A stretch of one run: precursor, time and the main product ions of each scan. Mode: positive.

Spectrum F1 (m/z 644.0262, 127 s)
```text
126.054(0.80)
137.059(0.61)
141.055(0.66)
144.068(0.52)
156.069(0.84)
169.066(0.66)
218.058(0.57)
234.124(0.66)
242.038(0.70)
256.092(0.73)
297.898(0.45)
312.193(0.50)
317.877(0.50)
335.727(0.66)
357.176(0.57)
366.150(0.50)
369.110(0.68)
396.043(0.48)
407.775(0.73)
416.200(1.00)
425.199(0.48)
427.216(0.52)
435.982(0.57)
448.828(0.45)
455.977(0.61)
471.463(0.48)
517.161(0.59)
529.040(0.61)
571.418(0.84)
573.915(0.52)
593.626(0.70)
602.035(0.89)
603.016(0.61)
637.985(0.55)
641.008(0.89)
641.365(0.48)
```

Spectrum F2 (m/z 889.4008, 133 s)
```text
126.057(0.06)
138.059(0.12)
162.966(0.06)
186.072(0.09)
204.088(0.08)
204.115(0.06)
222.005(0.07)
238.934(0.06)
271.034(0.35)
272.119(0.06)
289.941(0.07)
293.015(0.08)
314.997(0.09)
326.212(0.08)
328.121(0.06)
366.140(0.06)
369.171(0.07)
406.995(0.08)
472.837(0.08)
475.999(0.07)
497.506(0.07)
510.516(0.08)
523.966(0.06)
539.962(0.07)
563.979(0.07)
565.183(0.06)
621.970(0.08)
622.029(1.00)
623.030(0.14)
624.069(0.06)
655.660(0.07)
683.333(0.06)
689.429(0.07)
749.816(0.06)
814.860(0.07)
883.959(0.06)
```

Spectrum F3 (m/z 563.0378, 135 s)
```text
139.062(0.07)
156.011(0.08)
164.112(0.05)
186.122(0.04)
209.992(0.04)
217.024(0.04)
217.972(0.05)
231.060(0.03)
244.802(0.05)
246.080(0.04)
271.034(0.07)
292.985(0.12)
293.016(1.00)
293.262(0.04)
293.981(0.05)
294.014(0.08)
295.014(0.20)
295.111(0.07)
295.145(0.05)
295.986(0.04)
314.119(0.03)
324.997(0.03)
334.047(0.05)
362.985(0.04)
365.004(0.04)
388.169(0.04)
404.987(0.04)
410.138(0.04)
419.089(0.06)
429.201(0.04)
450.154(0.04)
461.213(0.04)
474.966(0.05)
493.176(0.04)
545.043(0.04)
548.128(0.04)
```

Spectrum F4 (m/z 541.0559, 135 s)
```text
130.064(0.02)
150.064(0.03)
151.039(0.03)
156.014(0.36)
177.019(0.03)
181.007(0.03)
182.050(0.05)
187.108(0.03)
218.150(0.03)
245.099(0.03)
258.094(0.03)
269.163(0.03)
269.215(0.04)
270.989(0.04)
271.031(1.00)
271.254(0.03)
271.961(0.03)
272.034(0.12)
273.027(0.10)
273.293(0.03)
275.056(0.03)
295.337(0.04)
321.020(0.04)
341.192(0.02)
357.987(0.03)
363.010(0.05)
397.152(0.02)
400.024(0.02)
401.010(0.03)
401.124(0.03)
401.203(0.03)
452.246(0.03)
458.508(0.03)
513.568(0.03)
521.159(0.03)
539.083(0.03)
```

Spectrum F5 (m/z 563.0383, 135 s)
```text
75.034(0.04)
117.033(0.03)
138.051(0.03)
149.070(0.03)
156.015(0.08)
217.136(0.03)
221.986(0.03)
242.099(0.04)
267.031(0.03)
271.032(0.10)
292.960(0.03)
293.016(1.00)
293.988(0.03)
294.017(0.04)
295.015(0.08)
311.028(0.12)
318.098(0.03)
327.135(0.03)
330.380(0.04)
334.046(0.03)
337.115(0.03)
359.199(0.03)
363.008(0.07)
371.022(0.03)
401.016(0.03)
417.074(0.03)
424.965(0.03)
462.012(0.04)
470.965(0.03)
473.042(0.04)
477.534(0.03)
517.000(0.03)
529.441(0.03)
535.240(0.03)
549.189(0.03)
559.899(0.03)
```

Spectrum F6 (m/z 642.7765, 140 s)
```text
98.059(0.41)
119.074(0.41)
126.060(1.00)
144.064(0.50)
173.090(0.38)
176.001(0.64)
186.080(0.92)
195.063(0.33)
204.085(0.92)
213.098(0.33)
213.119(0.36)
274.088(0.37)
288.009(0.36)
317.061(0.32)
334.074(0.37)
366.142(0.87)
387.211(0.32)
400.974(0.33)
403.668(0.47)
406.169(0.51)
428.227(0.32)
431.094(0.33)
455.220(0.43)
489.536(0.43)
494.245(0.42)
517.062(0.34)
517.456(0.39)
533.663(0.37)
556.958(0.36)
559.742(0.42)
583.020(0.33)
584.068(0.37)
601.960(0.33)
602.021(0.72)
603.019(0.47)
640.311(0.37)
```

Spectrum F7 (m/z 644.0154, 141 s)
```text
125.996(0.09)
138.055(0.06)
168.067(0.06)
188.085(0.08)
204.083(0.21)
211.095(0.06)
248.927(0.07)
290.021(0.06)
290.929(0.08)
341.888(0.08)
342.310(0.07)
343.126(0.06)
373.959(0.06)
377.189(0.08)
416.139(0.06)
436.107(0.09)
439.143(0.06)
445.942(0.07)
455.217(0.09)
468.869(0.08)
479.180(0.06)
480.805(0.09)
484.973(0.08)
488.220(0.06)
498.858(0.07)
507.821(0.06)
508.416(0.07)
520.132(0.06)
525.933(0.09)
559.218(0.06)
560.981(0.06)
575.271(0.08)
603.656(0.07)
642.020(0.06)
642.249(0.07)
644.010(1.00)
```

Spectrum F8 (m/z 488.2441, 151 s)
```text
112.109(0.16)
119.047(0.17)
120.057(0.17)
129.139(0.17)
136.086(0.10)
143.130(0.10)
146.040(0.13)
155.117(0.19)
161.004(0.11)
169.138(0.17)
171.080(0.11)
174.022(0.11)
175.138(0.12)
184.132(0.10)
195.079(0.13)
195.109(0.11)
198.160(0.14)
209.085(0.10)
212.176(0.17)
223.079(0.27)
229.213(0.16)
237.091(0.37)
251.069(0.76)
253.086(0.20)
265.086(1.00)
269.081(0.12)
291.059(0.10)
318.093(0.10)
322.147(0.12)
363.185(0.09)
385.094(0.09)
398.049(0.10)
400.075(0.09)
406.097(0.09)
464.248(0.18)
486.341(0.09)
```

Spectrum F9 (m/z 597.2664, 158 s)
```text
84.047(0.09)
85.026(0.22)
121.079(0.09)
126.055(0.57)
131.121(0.09)
136.078(0.09)
138.057(1.00)
144.067(0.37)
168.066(0.44)
169.067(0.11)
186.078(0.54)
187.102(0.09)
188.079(0.09)
204.086(0.80)
205.087(0.12)
231.114(0.27)
232.109(0.09)
239.076(0.09)
249.128(0.28)
279.998(0.10)
330.183(0.22)
331.181(0.16)
331.657(0.11)
348.187(0.10)
356.665(0.11)
364.160(0.09)
366.143(0.24)
376.175(0.08)
410.101(0.08)
416.484(0.08)
424.017(0.09)
457.486(0.09)
463.250(0.40)
464.259(0.27)
479.747(0.09)
482.967(0.08)
```

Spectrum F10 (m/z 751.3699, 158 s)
```text
126.053(0.19)
127.144(0.06)
138.055(0.88)
144.066(0.05)
145.063(0.05)
168.068(0.23)
171.114(0.14)
181.094(0.10)
186.078(0.24)
187.082(0.09)
199.106(0.21)
204.086(0.42)
205.088(0.08)
217.083(0.06)
228.134(0.07)
233.030(0.06)
234.107(0.12)
237.122(0.13)
312.196(0.07)
338.892(0.06)
366.138(1.00)
367.143(0.19)
368.150(0.09)
373.422(0.06)
424.290(0.05)
426.240(0.07)
427.248(0.07)
495.281(0.05)
545.296(0.57)
569.196(0.06)
580.694(0.05)
653.359(0.06)
668.910(0.05)
670.331(0.14)
670.845(0.10)
751.376(0.08)
```

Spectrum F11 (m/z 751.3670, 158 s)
```text
126.054(0.18)
138.055(0.47)
144.068(0.08)
168.066(0.38)
171.113(0.04)
181.101(0.09)
186.077(0.13)
199.107(0.08)
199.178(0.03)
204.087(0.49)
205.083(0.04)
216.099(0.03)
294.178(0.03)
312.196(0.05)
330.170(0.02)
366.019(0.03)
366.142(1.00)
367.145(0.23)
368.148(0.04)
377.898(0.02)
397.268(0.03)
426.232(0.06)
429.231(0.02)
520.343(0.03)
527.296(0.04)
545.220(0.03)
545.299(0.24)
546.297(0.08)
547.299(0.04)
589.317(0.06)
589.815(0.04)
670.340(0.06)
670.839(0.07)
671.341(0.02)
731.288(0.02)
751.369(0.09)
```

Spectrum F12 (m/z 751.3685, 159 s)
```text
84.044(0.03)
85.026(0.03)
126.055(0.15)
138.054(0.49)
144.066(0.06)
168.067(0.37)
171.113(0.05)
181.097(0.09)
186.078(0.14)
187.147(0.04)
199.110(0.09)
199.183(0.04)
204.088(0.63)
205.089(0.07)
217.079(0.04)
228.134(0.04)
234.110(0.04)
294.185(0.05)
312.196(0.08)
329.181(0.03)
366.139(1.00)
367.148(0.17)
368.142(0.04)
407.265(0.03)
426.240(0.04)
427.225(0.02)
545.295(0.30)
546.297(0.08)
547.289(0.03)
589.312(0.05)
589.815(0.06)
670.343(0.04)
670.839(0.07)
671.351(0.02)
732.262(0.03)
751.361(0.05)
```

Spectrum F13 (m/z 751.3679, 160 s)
```text
96.041(0.04)
98.060(0.04)
126.056(0.05)
138.054(0.65)
144.065(0.07)
168.067(0.31)
171.113(0.03)
181.099(0.10)
186.077(0.24)
199.070(0.03)
199.107(0.14)
199.180(0.04)
204.087(0.55)
205.092(0.04)
227.175(0.04)
228.135(0.03)
276.134(0.03)
294.177(0.04)
312.189(0.09)
313.197(0.04)
329.188(0.04)
366.065(0.05)
366.140(1.00)
367.143(0.19)
368.154(0.04)
407.179(0.05)
426.236(0.05)
545.292(0.25)
546.309(0.09)
557.253(0.05)
589.311(0.06)
589.824(0.03)
652.411(0.04)
731.257(0.07)
732.265(0.04)
745.158(0.04)
```

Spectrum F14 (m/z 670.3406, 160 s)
```text
120.077(0.03)
126.054(0.16)
138.055(0.45)
139.061(0.06)
144.064(0.15)
168.065(0.09)
171.112(0.04)
181.097(0.09)
186.074(0.25)
199.107(0.06)
199.122(0.05)
204.028(0.04)
204.088(1.00)
205.090(0.11)
216.099(0.06)
227.176(0.06)
228.132(0.05)
268.173(0.03)
294.949(0.05)
311.163(0.04)
312.194(0.08)
389.165(0.04)
426.239(0.09)
454.220(0.04)
454.481(0.05)
463.261(0.04)
539.052(0.03)
545.263(0.08)
545.298(0.19)
546.292(0.03)
573.301(0.04)
588.693(0.04)
600.523(0.05)
617.592(0.04)
618.650(0.04)
622.043(0.05)
```

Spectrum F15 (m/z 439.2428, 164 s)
```text
88.923(0.04)
119.048(0.21)
129.140(0.07)
146.170(0.03)
147.044(0.90)
148.049(0.09)
201.027(0.04)
201.057(0.07)
203.118(0.06)
204.103(0.67)
205.105(0.11)
206.122(0.19)
207.122(0.04)
218.132(0.03)
221.131(0.18)
222.138(0.05)
247.113(0.04)
256.060(0.05)
257.186(0.03)
274.196(0.05)
275.176(0.19)
276.178(0.06)
291.065(0.04)
292.202(1.00)
293.205(0.14)
294.218(0.08)
318.180(0.05)
323.092(0.11)
324.095(0.03)
350.133(0.04)
421.225(0.09)
421.349(0.04)
422.156(0.04)
423.162(0.03)
423.240(0.04)
439.244(0.41)
```

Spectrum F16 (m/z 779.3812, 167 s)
```text
120.064(0.09)
138.053(1.00)
144.067(0.12)
147.045(0.10)
159.059(0.11)
168.068(0.33)
171.111(0.12)
181.100(0.12)
182.092(0.11)
186.075(0.15)
199.106(0.15)
204.087(0.94)
211.149(0.10)
228.138(0.11)
248.017(0.10)
253.098(0.10)
314.175(0.11)
366.141(0.66)
367.144(0.19)
371.188(0.10)
398.072(0.10)
426.234(0.16)
442.045(0.10)
476.232(0.12)
483.445(0.10)
491.534(0.10)
515.780(0.11)
522.824(0.11)
527.304(0.13)
545.293(0.27)
546.309(0.11)
554.661(0.09)
560.310(0.09)
602.639(0.12)
617.912(0.12)
699.037(0.12)
```

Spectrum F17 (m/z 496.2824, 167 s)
```text
119.048(0.16)
128.107(0.36)
129.106(0.16)
147.044(0.55)
148.057(0.08)
190.041(0.08)
206.119(0.26)
208.048(0.07)
212.094(0.06)
231.039(0.06)
242.097(0.07)
251.064(0.06)
277.189(0.10)
283.103(0.11)
289.195(0.06)
315.689(0.06)
343.131(0.06)
347.430(0.09)
350.242(0.24)
351.243(0.11)
360.279(0.10)
380.157(0.10)
393.723(0.08)
401.978(0.07)
415.489(0.07)
424.405(0.07)
427.765(0.06)
455.101(0.06)
457.239(0.06)
472.115(0.08)
482.220(0.07)
489.162(0.06)
493.240(0.09)
493.281(0.12)
494.283(0.08)
496.281(1.00)
```

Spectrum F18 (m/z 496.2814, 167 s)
```text
99.044(0.05)
128.107(0.42)
130.115(0.06)
147.043(0.30)
148.047(0.15)
149.099(0.06)
159.094(0.05)
177.057(0.07)
178.062(0.05)
204.101(0.06)
205.138(0.10)
206.123(0.14)
207.120(0.08)
215.022(0.05)
228.172(0.06)
236.123(0.07)
241.084(0.06)
242.106(0.05)
255.124(0.08)
256.103(0.08)
261.054(0.07)
277.187(0.05)
284.113(0.07)
301.120(0.11)
319.055(0.07)
319.137(0.05)
332.231(0.06)
337.116(0.05)
342.089(0.06)
350.242(0.18)
351.244(0.07)
378.815(0.06)
486.285(0.06)
490.258(0.06)
494.277(0.16)
496.283(1.00)
```

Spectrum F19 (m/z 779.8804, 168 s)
```text
93.908(0.14)
138.056(1.00)
139.054(0.11)
144.062(0.19)
168.031(0.09)
168.065(0.38)
181.097(0.12)
186.078(0.10)
204.089(0.71)
205.089(0.08)
213.131(0.10)
234.107(0.11)
255.216(0.12)
312.191(0.09)
358.111(0.09)
366.140(0.60)
367.114(0.11)
368.157(0.11)
387.859(0.12)
398.390(0.09)
408.164(0.08)
460.214(0.22)
463.097(0.08)
468.103(0.10)
492.173(0.13)
509.436(0.09)
519.181(0.11)
545.288(0.34)
546.282(0.10)
570.035(0.09)
611.817(0.11)
641.680(0.09)
652.517(0.11)
727.893(0.08)
731.289(0.08)
760.375(0.11)
```

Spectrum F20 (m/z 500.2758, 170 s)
```text
78.917(0.07)
101.067(0.10)
146.033(0.08)
149.060(0.07)
157.017(0.09)
168.039(0.09)
171.096(0.10)
175.076(0.12)
177.030(0.11)
177.055(0.36)
178.014(0.09)
178.060(0.15)
191.048(0.10)
215.023(0.07)
234.117(0.07)
236.137(0.14)
251.140(0.08)
307.217(0.08)
318.104(0.10)
322.209(0.07)
324.227(0.23)
326.874(0.10)
333.194(0.08)
360.120(0.08)
363.122(0.09)
369.453(0.08)
369.698(0.08)
405.166(0.10)
406.456(0.12)
414.736(0.09)
444.199(0.08)
466.139(0.10)
469.100(0.07)
493.051(0.10)
498.256(0.38)
500.269(1.00)
```

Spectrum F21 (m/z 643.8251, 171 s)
```text
125.034(0.16)
126.056(0.28)
138.056(0.65)
156.074(0.14)
167.085(0.14)
186.077(0.21)
191.108(0.14)
199.106(0.20)
204.087(0.58)
207.124(0.16)
208.073(0.15)
215.144(0.19)
223.156(0.14)
230.093(0.14)
255.140(0.15)
256.179(0.15)
279.144(0.15)
286.926(0.15)
290.920(0.14)
292.087(0.14)
330.201(0.37)
341.189(0.20)
345.961(0.15)
366.134(1.00)
367.140(0.14)
406.001(0.16)
418.818(0.14)
451.006(0.15)
460.220(0.15)
482.275(0.21)
486.235(0.15)
510.043(0.18)
556.378(0.20)
572.745(0.18)
599.820(0.20)
635.466(0.17)
```

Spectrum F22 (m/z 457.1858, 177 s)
```text
86.099(0.12)
136.074(0.08)
137.081(0.08)
140.075(0.04)
145.052(0.06)
164.071(0.04)
177.053(0.04)
180.104(0.04)
187.005(0.04)
190.058(0.05)
197.130(0.04)
201.125(0.06)
228.073(0.11)
265.140(0.04)
266.149(0.04)
270.094(0.05)
271.082(0.10)
279.951(0.07)
290.849(0.04)
298.046(0.04)
299.049(0.04)
314.060(0.04)
314.094(0.16)
330.202(0.04)
331.868(0.04)
332.050(0.06)
332.099(1.00)
333.068(0.05)
333.104(0.37)
359.683(0.04)
371.077(0.05)
372.966(0.04)
384.686(0.05)
391.924(0.04)
454.538(0.05)
455.228(0.05)
```

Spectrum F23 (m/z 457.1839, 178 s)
```text
88.042(0.04)
116.069(0.04)
136.076(0.07)
136.934(0.04)
140.070(0.06)
143.085(0.07)
164.071(0.14)
165.071(0.06)
173.093(0.05)
173.129(0.05)
196.113(0.05)
207.095(0.06)
216.071(0.04)
222.163(0.04)
229.065(0.05)
233.174(0.06)
250.077(0.05)
254.132(0.05)
265.166(0.05)
272.087(0.06)
286.099(0.04)
298.160(0.05)
301.032(0.06)
308.093(0.05)
311.193(0.04)
315.094(0.06)
328.179(0.04)
332.100(1.00)
332.912(0.04)
333.099(0.19)
341.084(0.04)
368.387(0.05)
381.115(0.04)
391.073(0.05)
454.224(0.05)
457.187(0.10)
```

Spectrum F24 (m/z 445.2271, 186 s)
```text
87.914(0.08)
115.055(0.05)
120.076(0.12)
122.036(0.06)
129.102(0.06)
137.060(0.78)
145.102(0.06)
157.019(0.07)
177.054(0.07)
179.073(0.06)
202.989(0.07)
206.090(0.13)
208.142(0.06)
223.047(0.06)
229.071(0.06)
234.943(0.05)
249.167(0.07)
250.146(0.64)
251.146(0.06)
254.191(0.09)
263.988(0.06)
267.171(0.35)
268.178(0.06)
289.112(0.06)
291.070(0.06)
294.164(0.09)
323.896(0.06)
330.937(0.07)
344.025(0.08)
353.061(0.05)
358.169(0.05)
365.200(0.06)
382.012(0.07)
383.938(0.06)
407.127(0.06)
445.229(1.00)
```

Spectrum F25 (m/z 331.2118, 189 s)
```text
97.066(0.02)
110.070(0.02)
138.058(0.03)
149.061(0.36)
150.063(0.10)
167.098(0.02)
173.124(0.02)
176.060(0.02)
182.030(0.04)
194.126(0.03)
197.080(0.03)
204.034(0.02)
208.995(0.03)
214.079(0.04)
221.126(0.02)
231.166(0.02)
233.078(0.02)
239.165(0.02)
241.101(0.04)
265.236(0.02)
266.051(0.03)
270.271(0.02)
277.266(0.04)
280.898(0.02)
281.081(0.04)
291.107(0.02)
294.227(0.04)
301.131(0.02)
304.077(0.03)
304.101(0.03)
307.083(0.02)
317.172(0.03)
319.066(0.03)
324.127(0.04)
329.194(0.05)
331.211(1.00)
```

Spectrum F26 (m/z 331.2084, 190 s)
```text
105.039(0.02)
124.908(0.03)
129.108(0.03)
133.062(0.03)
137.062(0.02)
143.112(0.02)
149.060(0.13)
150.064(0.01)
151.076(0.02)
151.092(0.02)
167.070(0.02)
172.078(0.01)
173.129(0.02)
177.108(0.02)
181.959(0.04)
184.123(0.02)
191.033(0.01)
202.889(0.02)
225.141(0.01)
248.849(0.02)
268.197(0.01)
275.152(0.03)
280.933(0.01)
284.130(0.02)
287.015(0.01)
289.054(0.02)
293.124(0.01)
297.156(0.01)
301.118(0.01)
301.958(0.03)
308.933(0.01)
313.116(0.02)
314.228(0.02)
325.054(0.02)
329.196(0.12)
331.210(1.00)
```

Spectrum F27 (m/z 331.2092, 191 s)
```text
97.026(0.01)
105.036(0.02)
120.984(0.01)
122.026(0.02)
123.049(0.02)
123.076(0.01)
127.145(0.02)
135.113(0.02)
149.024(0.01)
149.060(0.17)
152.961(0.02)
163.091(0.01)
187.001(0.01)
190.957(0.02)
218.024(0.02)
245.078(0.01)
246.061(0.05)
248.971(0.01)
253.080(0.01)
255.138(0.01)
263.114(0.02)
267.080(0.02)
271.214(0.01)
275.102(0.02)
276.154(0.01)
279.804(0.02)
281.023(0.03)
285.985(0.02)
300.079(0.02)
302.121(0.02)
305.922(0.01)
313.245(0.01)
315.130(0.01)
329.156(0.04)
329.197(0.09)
331.208(1.00)
```

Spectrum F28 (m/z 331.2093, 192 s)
```text
77.037(0.02)
85.100(0.03)
95.082(0.03)
114.092(0.03)
133.010(0.03)
136.062(0.02)
145.035(0.03)
149.061(0.17)
150.065(0.02)
153.022(0.03)
157.997(0.02)
166.068(0.03)
168.107(0.02)
171.119(0.03)
172.077(0.02)
176.994(0.02)
178.018(0.03)
185.092(0.03)
209.065(0.02)
219.780(0.03)
224.916(0.02)
226.027(0.04)
233.079(0.02)
238.071(0.04)
258.129(0.03)
260.085(0.02)
261.031(0.03)
266.089(0.02)
288.104(0.04)
288.926(0.02)
300.771(0.03)
304.159(0.03)
311.227(0.02)
329.192(0.13)
331.211(1.00)
```

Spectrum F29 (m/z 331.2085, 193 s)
```text
85.028(0.04)
91.052(0.04)
93.043(0.03)
116.000(0.04)
123.086(0.03)
126.008(0.03)
147.046(0.05)
149.058(0.28)
150.065(0.04)
150.091(0.06)
163.081(0.03)
174.000(0.04)
181.096(0.04)
183.089(0.03)
199.125(0.03)
203.973(0.05)
212.039(0.05)
213.102(0.03)
217.097(0.05)
220.967(0.04)
221.080(0.03)
225.067(0.06)
227.119(0.03)
228.112(0.03)
228.972(0.03)
229.083(0.05)
239.081(0.03)
244.884(0.04)
255.115(0.30)
287.068(0.03)
295.111(0.04)
301.089(0.03)
301.121(0.29)
302.175(0.03)
329.193(0.11)
331.208(1.00)
```

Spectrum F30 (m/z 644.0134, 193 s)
```text
133.063(0.06)
165.087(0.07)
174.036(0.05)
181.099(0.06)
192.070(0.10)
204.084(0.06)
253.046(0.08)
254.049(0.10)
263.101(0.05)
274.063(0.09)
286.061(0.09)
290.936(0.06)
303.060(0.06)
323.096(0.05)
325.992(0.09)
357.229(0.08)
392.134(0.06)
396.085(0.08)
437.533(0.06)
449.193(0.06)
455.828(0.05)
467.656(0.09)
474.238(0.10)
487.149(0.06)
488.964(0.07)
506.453(0.07)
545.594(0.11)
546.114(0.07)
556.527(0.08)
558.155(0.05)
584.475(0.06)
594.925(0.09)
612.430(0.07)
618.094(0.06)
641.017(0.11)
644.009(1.00)
```

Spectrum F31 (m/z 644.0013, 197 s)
```text
99.079(0.06)
131.030(0.06)
132.102(0.07)
178.077(0.05)
208.064(0.06)
215.096(0.06)
215.134(0.06)
272.079(0.06)
294.187(0.06)
303.147(0.07)
315.891(0.06)
320.089(0.13)
388.934(0.06)
400.121(0.06)
406.906(0.07)
408.156(0.05)
428.044(0.06)
444.089(0.06)
455.265(0.06)
460.151(0.10)
496.262(0.16)
513.762(0.06)
521.234(0.06)
526.310(0.06)
530.195(0.06)
530.611(0.07)
535.158(0.08)
536.792(0.06)
541.133(0.06)
579.894(0.06)
595.171(0.09)
601.979(0.06)
640.308(0.06)
641.245(0.11)
641.395(0.08)
644.010(1.00)
```

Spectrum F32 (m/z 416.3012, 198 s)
```text
86.093(0.18)
113.089(0.14)
116.006(0.18)
120.082(0.19)
123.118(0.13)
125.099(0.18)
137.101(0.19)
145.027(0.19)
149.131(0.13)
157.071(0.11)
160.989(0.19)
162.064(0.13)
175.109(0.19)
176.028(0.27)
182.014(0.17)
188.989(0.12)
193.098(0.14)
194.945(0.11)
214.998(0.14)
229.951(0.21)
249.167(0.14)
267.150(0.19)
270.094(0.17)
288.865(0.14)
294.887(0.13)
313.128(0.12)
331.229(0.14)
333.115(0.18)
334.985(0.21)
341.169(0.14)
346.124(0.17)
348.971(0.18)
398.283(0.20)
413.318(0.15)
414.233(0.17)
414.289(1.00)
```

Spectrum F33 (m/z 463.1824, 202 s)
```text
94.073(0.05)
122.060(0.04)
126.023(0.05)
127.085(0.05)
139.050(0.05)
142.932(0.05)
158.115(0.06)
159.086(0.04)
175.154(0.04)
198.925(0.05)
222.110(0.08)
237.044(0.06)
243.102(0.05)
245.150(0.05)
255.122(0.06)
259.172(0.04)
261.189(0.05)
271.150(0.04)
283.102(0.05)
286.159(0.06)
326.165(0.05)
337.103(0.04)
337.252(0.15)
343.160(0.05)
345.111(0.04)
407.146(0.05)
407.259(0.04)
408.080(0.05)
417.205(0.06)
418.291(0.06)
423.124(0.05)
426.241(0.05)
443.314(0.05)
455.089(0.05)
455.244(0.05)
463.182(1.00)
```

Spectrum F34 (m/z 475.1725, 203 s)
```text
126.017(0.07)
127.100(0.07)
159.118(0.05)
173.131(0.06)
177.059(0.06)
185.114(0.07)
189.112(0.06)
212.127(0.09)
225.101(0.09)
239.115(0.06)
240.126(0.17)
242.141(0.07)
248.023(0.05)
260.967(0.05)
271.145(0.09)
279.964(0.06)
299.104(0.13)
299.140(1.00)
300.144(0.40)
306.059(0.05)
318.084(0.06)
333.050(0.08)
342.168(0.09)
347.105(0.06)
348.174(0.06)
359.812(0.07)
391.033(0.05)
404.949(0.05)
405.033(0.09)
407.152(0.09)
411.982(0.05)
417.922(0.06)
453.121(0.06)
457.296(0.05)
464.781(0.06)
475.171(0.48)
```

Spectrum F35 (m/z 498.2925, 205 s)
```text
84.043(0.13)
86.094(0.07)
101.071(0.44)
156.079(0.05)
160.136(0.18)
183.113(0.06)
191.140(0.05)
197.128(0.14)
211.112(0.11)
225.105(0.05)
228.135(0.11)
255.118(0.07)
270.185(0.08)
271.167(0.16)
287.966(0.04)
288.194(0.15)
289.193(0.15)
290.925(0.08)
303.177(0.05)
311.170(0.11)
322.095(0.04)
339.165(1.00)
340.174(0.21)
341.170(0.04)
345.187(0.04)
355.930(0.05)
371.083(0.06)
388.832(0.05)
405.392(0.06)
407.234(0.07)
412.742(0.05)
424.240(0.07)
450.145(0.04)
452.259(0.06)
496.193(0.06)
496.296(0.07)
```

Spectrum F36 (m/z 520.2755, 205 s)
```text
83.046(0.09)
115.055(0.07)
124.072(0.08)
131.029(0.11)
137.993(0.10)
140.067(0.07)
147.119(0.09)
152.074(0.09)
184.101(0.08)
189.091(0.10)
251.162(0.08)
265.194(0.09)
285.219(0.09)
304.170(0.09)
318.388(0.12)
319.049(0.08)
337.097(0.08)
347.218(0.08)
356.106(0.16)
359.042(0.10)
370.088(0.09)
380.896(0.12)
388.344(0.08)
413.944(0.08)
443.990(0.09)
458.173(0.07)
459.252(0.08)
464.249(0.08)
467.017(0.08)
467.674(0.08)
469.494(0.11)
487.544(0.11)
498.112(0.09)
502.190(0.13)
518.264(0.08)
520.275(1.00)
```

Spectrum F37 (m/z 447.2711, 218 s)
```text
87.089(0.04)
110.066(0.04)
147.047(0.06)
200.997(0.03)
205.153(0.04)
211.143(0.03)
213.108(0.03)
215.026(0.04)
224.035(0.04)
226.120(0.04)
231.110(0.03)
231.131(0.03)
237.180(0.03)
243.165(0.04)
255.079(0.04)
277.165(0.04)
283.162(0.04)
285.048(0.04)
297.214(0.04)
307.144(0.06)
308.125(0.05)
309.225(0.05)
334.174(0.05)
340.652(0.04)
341.986(0.04)
370.082(0.04)
386.120(0.04)
390.681(0.03)
394.722(0.03)
411.285(0.03)
412.290(0.05)
415.336(0.04)
430.293(0.10)
431.146(0.04)
445.275(0.06)
447.272(1.00)
```

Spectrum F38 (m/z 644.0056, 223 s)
```text
97.988(0.08)
112.102(0.07)
151.031(0.07)
177.050(0.06)
193.087(0.09)
196.059(0.09)
202.015(0.06)
207.065(0.08)
220.985(0.07)
231.088(0.07)
231.172(0.08)
255.097(0.08)
272.114(0.07)
299.140(0.07)
315.132(0.06)
337.203(0.07)
359.675(0.07)
389.006(0.07)
396.161(0.08)
398.306(0.07)
455.980(0.06)
462.169(0.07)
468.183(0.07)
469.999(0.08)
477.976(0.08)
497.235(0.08)
500.196(0.09)
512.316(0.06)
535.049(0.08)
546.192(0.08)
549.833(0.14)
565.355(0.07)
584.588(0.07)
597.940(0.09)
599.215(0.07)
643.999(1.00)
```

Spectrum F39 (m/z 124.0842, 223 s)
```text
99.948(0.07)
124.087(1.00)
```

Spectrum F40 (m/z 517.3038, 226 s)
```text
84.080(0.07)
126.022(0.12)
129.074(0.06)
142.076(0.07)
160.121(0.07)
171.149(0.07)
177.056(0.18)
177.121(0.07)
179.086(0.07)
183.111(0.06)
189.130(0.07)
200.128(0.06)
209.132(0.07)
222.943(0.06)
227.141(0.36)
228.153(0.07)
267.179(0.11)
299.136(0.18)
334.172(0.06)
337.256(0.28)
338.256(0.11)
349.003(0.07)
351.155(0.07)
353.240(0.07)
402.202(0.07)
427.938(0.08)
462.190(0.07)
462.235(0.14)
462.272(1.00)
463.264(0.18)
464.178(0.09)
464.284(0.11)
467.129(0.10)
473.278(0.07)
480.277(0.29)
481.291(0.21)
```

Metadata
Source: Homo sapiens
Acquired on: impact
Study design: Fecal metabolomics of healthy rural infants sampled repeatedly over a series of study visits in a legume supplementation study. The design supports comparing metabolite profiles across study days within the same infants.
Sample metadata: time: day 2; method: C18 reverse phase, ESI positive, Maxis Impact HD; material: feces; extract: ethanol-water (9:1); clinical group: healthy
Data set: Malawi Legume Study
Keywords: Stool, metabolomics
Accession: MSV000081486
